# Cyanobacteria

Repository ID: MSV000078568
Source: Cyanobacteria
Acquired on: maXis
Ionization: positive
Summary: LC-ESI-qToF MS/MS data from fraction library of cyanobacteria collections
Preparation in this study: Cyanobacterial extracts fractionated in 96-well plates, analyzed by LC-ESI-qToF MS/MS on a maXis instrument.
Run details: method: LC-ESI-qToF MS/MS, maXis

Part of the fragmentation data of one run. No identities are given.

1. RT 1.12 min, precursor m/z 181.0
strong (>30%): 101.0 163.0
medium (5-30%): 69.4 98.0 103.0 137.5 142.0 144.0 145.0 152.1

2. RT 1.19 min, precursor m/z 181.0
strong (>30%): 101.0
medium (5-30%): 103.0 116.0 132.5 140.0 142.0 145.0 149.0 163.0 181.0

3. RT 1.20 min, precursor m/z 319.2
strong (>30%): 163.0 181.0 241.0
medium (5-30%): 183.0 243.0 257.9 259.0 282.0 288.1 319.2

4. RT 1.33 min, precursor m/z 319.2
strong (>30%): 163.0 181.0 241.0
medium (5-30%): 101.0 165.0 199.0 210.0 243.0 259.0 287.4

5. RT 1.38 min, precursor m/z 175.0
strong (>30%): 98.0 107.0 116.0 137.0 146.0 175.0
medium (5-30%): 90.5 99.5 125.0 138.5

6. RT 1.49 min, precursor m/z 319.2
strong (>30%): 163.0 241.0
medium (5-30%): 108.5 146.0 147.8 181.0 182.8 204.0 243.0 319.2

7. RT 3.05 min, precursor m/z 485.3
strong (>30%): 337.3 412.3 413.3 431.3 448.3 466.3 470.3 485.3
medium (5-30%): 319.2 430.8

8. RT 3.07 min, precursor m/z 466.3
strong (>30%): 412.3 413.3 430.3
medium (5-30%): 158.1 337.3 414.3 431.3 448.3 449.3 466.3

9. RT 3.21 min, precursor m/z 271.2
strong (>30%): 271.2
medium (5-30%): 115.0 193.1 197.1 225.1 226.9 248.0 257.4 271.2 271.3

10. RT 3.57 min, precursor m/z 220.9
strong (>30%): 149.0 177.1
medium (5-30%): 121.0 149.6 162.0 163.0 180.1 184.6 196.9 219.0

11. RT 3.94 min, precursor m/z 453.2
strong (>30%): 453.2
medium (5-30%): 224.9
weak (<5%): 202.9 311.8 315.9 333.3 358.8 363.6 375.1 386.9

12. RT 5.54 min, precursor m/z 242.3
strong (>30%): 242.3
medium (5-30%): 128.1 133.1 144.0 160.0 161.6 163.0 200.6 201.1 205.0

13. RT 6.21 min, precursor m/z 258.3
strong (>30%): 258.3
medium (5-30%): 101.9 136.9 173.4 213.2 216.9 226.1 232.9 256.3 256.3

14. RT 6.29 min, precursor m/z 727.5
strong (>30%): 727.5
medium (5-30%): 413.3 416.7 512.2 576.8 577.8 594.2 619.2 628.7 727.6

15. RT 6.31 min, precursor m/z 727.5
strong (>30%): 727.5
medium (5-30%): 497.5
weak (<5%): 213.0 303.1 359.3 419.2 447.8 574.8 603.1 706.5

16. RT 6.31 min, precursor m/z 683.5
strong (>30%): 683.4
medium (5-30%): 229.0 335.1 371.2 494.3 539.2 589.7 632.6 683.8
weak (<5%): 156.1

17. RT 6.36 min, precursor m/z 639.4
strong (>30%): 639.4
medium (5-30%): 302.1
weak (<5%): 159.0 259.1 365.1 390.6 426.9 452.7 637.4 639.1

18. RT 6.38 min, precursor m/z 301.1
strong (>30%): 301.1
medium (5-30%): 163.0 170.9 212.9 216.1 220.9 243.2 268.9 268.9 301.2

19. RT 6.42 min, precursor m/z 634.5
strong (>30%): 226.9 247.2 362.8 362.9 412.9 424.8 491.3 571.8 590.8 634.5

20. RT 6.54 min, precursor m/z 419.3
strong (>30%): 419.3
medium (5-30%): 279.1 286.9 293.2 296.9 333.2 340.4 377.2 379.2 419.2

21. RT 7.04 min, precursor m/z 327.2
strong (>30%): 245.1 327.2
medium (5-30%): 246.1 285.3 286.3 325.2 327.2
weak (<5%): 153.2 325.2 326.9

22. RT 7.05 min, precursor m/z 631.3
strong (>30%): 327.2
medium (5-30%): 220.9 245.1 246.1 251.2 267.6 305.2 328.2 386.2 466.8

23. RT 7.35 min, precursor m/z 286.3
strong (>30%): 286.3
medium (5-30%): 85.8 152.5 284.3 284.3
weak (<5%): 110.9 111.1 141.0 247.9 255.1

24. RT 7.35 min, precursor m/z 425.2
strong (>30%): 425.2
medium (5-30%): 269.2 288.9 292.2 326.2 354.9 356.3 365.2 385.3 425.4

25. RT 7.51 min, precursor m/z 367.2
strong (>30%): 367.2
weak (<5%): 175.1 202.1 269.9 277.6 278.9 297.2 342.4 365.1 367.0

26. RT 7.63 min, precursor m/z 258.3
strong (>30%): 258.3
medium (5-30%): 121.0 174.1 182.1 191.0 193.1 215.9 234.9 256.3 258.3

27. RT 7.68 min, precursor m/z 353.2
strong (>30%): 353.2
medium (5-30%): 216.6 220.9 271.1 272.1 278.2 303.6 319.2 351.2 353.3

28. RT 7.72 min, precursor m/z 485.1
strong (>30%): 485.1
medium (5-30%): 288.9 317.2 361.2 418.0 419.2 429.2 469.5 483.3 485.3

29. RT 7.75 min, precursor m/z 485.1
strong (>30%): 485.1
medium (5-30%): 124.1 214.9 216.9 286.2 288.9 443.2 445.4 481.8 482.3

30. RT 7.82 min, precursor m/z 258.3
strong (>30%): 256.3 258.3
medium (5-30%): 163.0 165.1 181.5 205.4 208.2 215.0 215.9 258.0

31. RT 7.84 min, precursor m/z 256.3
strong (>30%): 256.3
medium (5-30%): 135.1 167.9 186.0 193.9 213.2 216.9 222.0 239.2 254.2

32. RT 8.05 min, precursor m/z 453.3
strong (>30%): 389.2 390.2 453.2
medium (5-30%): 95.0 321.2 341.2 375.2 386.3 417.2 436.3

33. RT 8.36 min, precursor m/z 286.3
strong (>30%): 286.3
medium (5-30%): 122.1 193.2 244.2 250.7 262.9 268.3 274.7 284.3 286.2

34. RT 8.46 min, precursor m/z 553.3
strong (>30%): 553.3
medium (5-30%): 119.1 207.1 281.9 418.9 422.3 442.3 486.9 516.3 553.3

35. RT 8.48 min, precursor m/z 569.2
strong (>30%): 569.2
medium (5-30%): 117.1 135.1 159.0 227.0 251.2 294.9 362.9 363.9 569.4

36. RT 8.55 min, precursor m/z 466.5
strong (>30%): 466.5
medium (5-30%): 339.2 357.2 385.2 419.3 463.3 464.3
weak (<5%): 140.1 294.9 402.2

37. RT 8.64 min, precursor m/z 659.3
strong (>30%): 659.3
medium (5-30%): 362.9 391.2 392.9 548.2 550.8 581.0 583.8 638.7 656.5

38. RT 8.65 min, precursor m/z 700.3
strong (>30%): 659.3
medium (5-30%): 226.9 391.2 424.9 566.9 623.0 660.3 661.3 662.3 698.3

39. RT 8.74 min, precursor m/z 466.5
strong (>30%): 466.5
medium (5-30%): 135.0 170.1 254.3 313.2 429.7 450.3 463.3 464.3 466.6

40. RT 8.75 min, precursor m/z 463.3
strong (>30%): 217.0 242.3 365.2 423.3 463.2 463.3
medium (5-30%): 330.9 336.2 377.3 463.3

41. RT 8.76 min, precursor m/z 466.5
strong (>30%): 466.5
medium (5-30%): 124.6 135.0 353.3 394.9 407.5 422.3 445.0 464.3 466.3

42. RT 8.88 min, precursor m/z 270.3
strong (>30%): 270.3
weak (<5%): 110.5 132.0 141.1 147.1 200.2 209.2 217.1 226.6 248.2

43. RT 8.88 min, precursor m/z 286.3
strong (>30%): 286.3
medium (5-30%): 116.1 179.3 216.9 220.9 221.0 246.2 284.2 284.3 284.3

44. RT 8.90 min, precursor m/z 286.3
strong (>30%): 286.3
medium (5-30%): 194.9 218.9 220.9 244.2 264.6 269.3 270.3 286.2 286.4

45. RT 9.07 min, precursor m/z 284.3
strong (>30%): 284.3
medium (5-30%): 158.2 243.9
weak (<5%): 96.1 171.0 181.1 195.2 221.0 264.2 265.2

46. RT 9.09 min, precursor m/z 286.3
strong (>30%): 284.3 286.3
medium (5-30%): 111.1 125.1 131.4 140.7 197.2 227.8 232.2 282.9

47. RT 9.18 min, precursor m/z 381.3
strong (>30%): 381.3
medium (5-30%): 109.1 295.2
weak (<5%): 145.9 147.9 239.2 243.9 269.3 338.3 339.2

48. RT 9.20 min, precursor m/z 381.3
strong (>30%): 381.3
medium (5-30%): 109.1 352.2
weak (<5%): 108.0 110.1 127.1 303.3 345.2 347.8 362.3

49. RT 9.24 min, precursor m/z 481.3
strong (>30%): 407.2 448.3 449.3 479.3 481.3
medium (5-30%): 262.9 408.2 438.3 450.3 481.3

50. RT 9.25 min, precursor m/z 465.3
strong (>30%): 391.2 409.2 417.3 432.3 433.3 465.3
medium (5-30%): 268.3 273.1 314.2 418.3

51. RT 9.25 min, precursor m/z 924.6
strong (>30%): 448.3 481.3
medium (5-30%): 449.3 450.3 465.3 466.5 482.3 483.3 484.3 922.0

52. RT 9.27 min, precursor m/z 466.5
strong (>30%): 466.5
medium (5-30%): 432.3 466.3
weak (<5%): 133.0 391.2 392.2 408.2 410.2 433.3 434.3

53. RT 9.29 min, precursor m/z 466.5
strong (>30%): 466.5
medium (5-30%): 391.2 417.3 432.3
weak (<5%): 159.0 167.1 271.3 392.2 429.4 434.3

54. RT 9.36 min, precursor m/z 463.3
strong (>30%): 463.3
weak (<5%): 193.6 242.3 257.1 350.2 351.3 392.5 432.3 463.1 463.2

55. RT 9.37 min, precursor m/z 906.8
strong (>30%): 463.3 466.5
medium (5-30%): 259.9 314.3 362.9 464.3 465.3 467.5 505.3 904.6

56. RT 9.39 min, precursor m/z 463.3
strong (>30%): 463.3
weak (<5%): 214.3 235.1 242.3 243.9 255.1 289.7 360.8 378.2 407.2

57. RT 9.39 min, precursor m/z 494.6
strong (>30%): 494.6
medium (5-30%): 227.0 242.3 270.3 288.9 380.8 385.2 403.3 492.5 494.7

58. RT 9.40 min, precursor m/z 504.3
strong (>30%): 463.3 464.3
medium (5-30%): 229.6 255.1 273.1 299.9 391.2 463.5 465.3 504.3

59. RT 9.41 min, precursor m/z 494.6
strong (>30%): 494.6
medium (5-30%): 226.9 288.9 381.3
weak (<5%): 271.1 288.9 290.9 406.3 449.3 492.5

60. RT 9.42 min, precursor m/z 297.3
strong (>30%): 256.3
medium (5-30%): 102.5 159.0 203.0 235.0 241.1 256.3 257.3 258.3 297.2

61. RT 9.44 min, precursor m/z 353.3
strong (>30%): 353.2
medium (5-30%): 190.9 255.1 295.9 351.1
weak (<5%): 282.3 311.9 313.3 313.9 332.3

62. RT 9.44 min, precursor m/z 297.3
strong (>30%): 256.3
medium (5-30%): 130.1 159.0 169.2 224.0 246.9 249.0 257.3 258.3 276.2

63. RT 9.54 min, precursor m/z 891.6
strong (>30%): 465.3 466.3
medium (5-30%): 226.9 408.2 409.2 449.3 463.3 466.5 467.3
weak (<5%): 467.5

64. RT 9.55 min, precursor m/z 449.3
strong (>30%): 392.2 393.2 449.3
medium (5-30%): 226.9 337.2 338.2 377.2 394.2 395.2 447.3

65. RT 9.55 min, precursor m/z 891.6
strong (>30%): 465.3
medium (5-30%): 408.2 409.2 463.3 466.3 466.5 467.3
weak (<5%): 410.2

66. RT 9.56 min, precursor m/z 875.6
strong (>30%): 392.2 393.2 449.3
medium (5-30%): 337.2 394.2 395.2 450.3 451.3 467.3 875.6

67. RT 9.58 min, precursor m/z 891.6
strong (>30%): 465.3 466.3
medium (5-30%): 408.2 409.2 463.3 466.5 467.3 467.5
weak (<5%): 449.3 468.3

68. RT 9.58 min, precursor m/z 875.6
strong (>30%): 392.2 393.2 449.3 450.3
medium (5-30%): 226.9 337.2 337.2 448.3 451.3 807.7

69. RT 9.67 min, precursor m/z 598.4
strong (>30%): 598.4
medium (5-30%): 174.0 177.1 364.9 480.9 488.8 510.3 528.9 596.4 598.3

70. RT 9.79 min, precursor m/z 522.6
strong (>30%): 522.6
medium (5-30%): 155.1 176.9 184.9 270.3 357.9 388.8 390.2 520.6 522.4

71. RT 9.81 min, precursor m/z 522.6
strong (>30%): 522.6
medium (5-30%): 270.3 405.8 442.3 449.8 522.7
weak (<5%): 273.2 277.1 320.9 411.3

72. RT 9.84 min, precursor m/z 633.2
strong (>30%): 226.9 362.9 633.1
medium (5-30%): 424.9 430.9 498.9 566.9 631.4 631.5 633.4

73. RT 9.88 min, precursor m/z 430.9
strong (>30%): 226.9
medium (5-30%): 159.0 178.0 268.0 294.9 311.4 362.9 389.7 429.2 431.3

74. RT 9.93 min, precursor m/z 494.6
strong (>30%): 494.6
medium (5-30%): 226.9 288.9 289.9 362.9 375.2 376.2 491.3
weak (<5%): 144.1 242.3

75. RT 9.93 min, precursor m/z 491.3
strong (>30%): 288.9 375.2 376.2 431.3 436.2 449.3 488.3 488.8 489.3 491.3

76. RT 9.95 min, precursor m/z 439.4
strong (>30%): 439.4
medium (5-30%): 95.1 149.1 163.1 175.1 191.2 199.1 275.2 301.2 371.2

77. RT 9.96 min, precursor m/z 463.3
strong (>30%): 159.0 225.0 242.3 328.2 330.2 419.3 420.3 428.2 461.3 461.4

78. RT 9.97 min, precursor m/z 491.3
strong (>30%): 488.3 488.8 489.3
medium (5-30%): 227.0 288.9 319.2 374.2 414.3 489.8 491.3

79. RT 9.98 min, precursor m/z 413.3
strong (>30%): 411.5 413.3
medium (5-30%): 137.1 158.2 199.2 256.2 294.2 301.1 410.5 413.4

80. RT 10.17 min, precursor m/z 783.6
strong (>30%): 393.3 413.3
medium (5-30%): 394.3 414.3
weak (<5%): 301.1 395.3

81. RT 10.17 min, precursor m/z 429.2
strong (>30%): 227.0
medium (5-30%): 59.5 159.0 216.1 228.0 413.2 427.3 427.5 429.2 429.3

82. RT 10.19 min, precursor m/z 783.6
strong (>30%): 393.3 413.3
medium (5-30%): 394.3 414.3
weak (<5%): 301.1 395.3 415.3 454.3

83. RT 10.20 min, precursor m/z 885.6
strong (>30%): 413.3 495.3 496.3
medium (5-30%): 226.9 414.3 494.6 495.6 497.3 885.6
weak (<5%): 301.1

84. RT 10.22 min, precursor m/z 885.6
strong (>30%): 413.3 494.6 495.3 495.6 496.3
medium (5-30%): 227.0 414.3 430.9 496.6 885.6

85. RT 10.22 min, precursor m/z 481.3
strong (>30%): 413.3
medium (5-30%): 301.1 414.3 481.5
weak (<5%): 179.1 189.0 190.0 256.3 256.3 415.3

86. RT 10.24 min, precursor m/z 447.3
strong (>30%): 447.3
medium (5-30%): 242.9 283.1 309.9 434.0 444.3 444.8 445.3 445.8 447.5

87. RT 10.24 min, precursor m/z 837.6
strong (>30%): 413.3
medium (5-30%): 227.0 301.1 414.3 447.3 448.3 451.4 452.4 454.3 702.9

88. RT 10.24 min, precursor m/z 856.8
strong (>30%): 466.5
medium (5-30%): 227.0 413.3 414.3 467.5 468.5
weak (<5%): 159.0 371.2 426.3 454.3

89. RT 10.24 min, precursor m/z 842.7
strong (>30%): 227.0 413.3 414.3 451.4
medium (5-30%): 171.0 301.1 415.3 447.3 448.3 452.4

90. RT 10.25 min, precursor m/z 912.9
strong (>30%): 522.6 523.6
medium (5-30%): 226.9 234.9 301.2 413.3 494.6 634.9 836.8 909.7

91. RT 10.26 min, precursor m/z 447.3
strong (>30%): 447.3
weak (<5%): 159.0 226.9 242.9 308.9 310.9 418.3 428.6 445.3 445.4

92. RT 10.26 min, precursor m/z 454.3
strong (>30%): 413.3
medium (5-30%): 414.3 415.3 451.4 452.4
weak (<5%): 189.0 432.8

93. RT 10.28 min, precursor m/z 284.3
strong (>30%): 284.3
medium (5-30%): 284.4
weak (<5%): 207.0 209.0 215.0 217.1 235.4 240.1 245.9 266.3

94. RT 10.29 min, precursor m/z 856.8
strong (>30%): 466.5 467.5
medium (5-30%): 159.0 227.0 405.1 413.3 429.3 463.3 472.9 514.9

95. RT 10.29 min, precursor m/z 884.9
strong (>30%): 494.6 495.6
medium (5-30%): 226.9 362.9 413.3 414.3 466.5 495.3 795.7 881.6

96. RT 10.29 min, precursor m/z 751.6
strong (>30%): 413.3 709.4 710.4 711.4
medium (5-30%): 189.0 226.9 301.1 360.3 414.3 712.4

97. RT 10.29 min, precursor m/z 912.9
strong (>30%): 522.6 523.6
medium (5-30%): 170.6 226.9 340.9 447.9 496.6 524.6 824.3 847.4

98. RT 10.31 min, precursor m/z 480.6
strong (>30%): 413.3 480.5 480.5
medium (5-30%): 135.1 189.0 229.2 242.3 414.3 442.3 454.3

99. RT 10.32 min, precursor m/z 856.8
strong (>30%): 466.5 467.5
medium (5-30%): 159.0 226.9 301.1 413.3 466.4
weak (<5%): 440.8 468.5 615.8

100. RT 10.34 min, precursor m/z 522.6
strong (>30%): 522.6
medium (5-30%): 184.9 388.8
weak (<5%): 252.9 319.0 324.4 338.9 342.1 405.7 520.6
